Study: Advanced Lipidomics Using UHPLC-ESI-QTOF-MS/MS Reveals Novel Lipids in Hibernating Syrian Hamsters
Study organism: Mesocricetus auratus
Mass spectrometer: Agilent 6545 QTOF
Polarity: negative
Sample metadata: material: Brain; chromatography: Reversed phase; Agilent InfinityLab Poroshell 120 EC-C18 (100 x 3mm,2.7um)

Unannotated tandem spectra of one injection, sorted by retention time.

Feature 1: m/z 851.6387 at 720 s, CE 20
# Peak m/z,Int.
61.9877,5
80.9166,3
89.0247,5
101.0239,7
223.0233,2
523.2734,2
554.2593,2
769.5956,3
769.9607,2
777.5966,2
792.6002,3
813.6662,12
815.6688,3
851.6395,100

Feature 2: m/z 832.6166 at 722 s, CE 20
# Peak m/z,Int.
59.0131,6
61.9883,100
68.9971,8
195.2011,10
267.1694,5
310.2796,14
348.1116,10
372.1200,7
477.3409,8
479.3398,5
553.0655,6
690.6273,6
701.4177,10
772.4083,10

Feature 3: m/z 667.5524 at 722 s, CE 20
# Peak m/z,Int.
59.0139,95
60.0158,3
69.0346,4
83.0499,3
97.0642,3
113.0230,4
237.2226,4
255.2338,5
294.9712,2
336.3286,3
350.3454,3
606.5801,14
607.5851,100
608.5901,6

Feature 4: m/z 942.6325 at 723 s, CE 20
# Peak m/z,Int.
100.9335,18
130.9433,100
130.9973,6
131.0365,6
131.9441,6
141.0174,12
156.9887,8
277.1812,11
453.8820,6
643.0216,5
800.6627,9
822.6411,16
823.6404,7
882.6604,7

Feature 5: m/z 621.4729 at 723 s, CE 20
# Peak m/z,Int.
59.0139,100
84.1078,5
238.8688,2
463.7582,3
493.4563,2
529.4620,35
530.4634,7
546.7664,6

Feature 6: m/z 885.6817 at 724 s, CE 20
# Peak m/z,Int.
61.9885,100
89.0245,4
99.0221,5
141.0143,4
481.9770,4
719.3550,3
750.9622,3
807.6985,3
811.6698,24
812.5746,3
823.6871,3
825.6891,16
826.6729,15
885.6757,15

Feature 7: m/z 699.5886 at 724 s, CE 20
# Peak m/z,Int.
59.0140,11
61.9881,100
100.9354,3
203.0648,3
267.2321,5
283.2586,4
291.1975,3
317.2946,3
381.2501,3
637.5963,3
639.6106,52
640.6183,6
663.6006,4
699.5884,31

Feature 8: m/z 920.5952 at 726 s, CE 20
# Peak m/z,Int.
61.9888,2
309.2210,4
311.2971,4
446.3024,3
580.4318,2
756.5912,67
757.5931,9
838.5931,100
839.6007,14
888.6799,2
890.7116,2
920.5982,15

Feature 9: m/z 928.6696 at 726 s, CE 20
# Peak m/z,Int.
59.0134,10
61.9888,3
68.9965,11
99.0225,16
100.0281,6
112.9850,100
121.8445,4
130.9419,5
148.9774,4
190.1495,3
560.5771,3
596.2414,4
848.6776,3
928.6685,18

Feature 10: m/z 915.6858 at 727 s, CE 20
# Peak m/z,Int.
61.9883,100
65.0012,3
99.0222,6
199.9324,4
287.8612,3
427.3626,4
475.2706,4
565.8299,3
826.6760,6
841.6486,9
854.7003,5
855.6989,5
908.2335,4
915.6877,42

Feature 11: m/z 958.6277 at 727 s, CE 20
# Peak m/z,Int.
100.9333,16
130.9435,100
131.0339,7
141.0141,3
826.6736,6
838.6642,2
958.6265,3

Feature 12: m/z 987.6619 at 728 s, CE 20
# Peak m/z,Int.
80.0163,3
100.9336,17
134.0093,4
141.0177,3
158.9748,100
159.0645,3
159.9762,22
171.0238,3
507.3234,3
632.5983,3
691.1362,3
709.5213,3
730.1624,3
905.8962,4
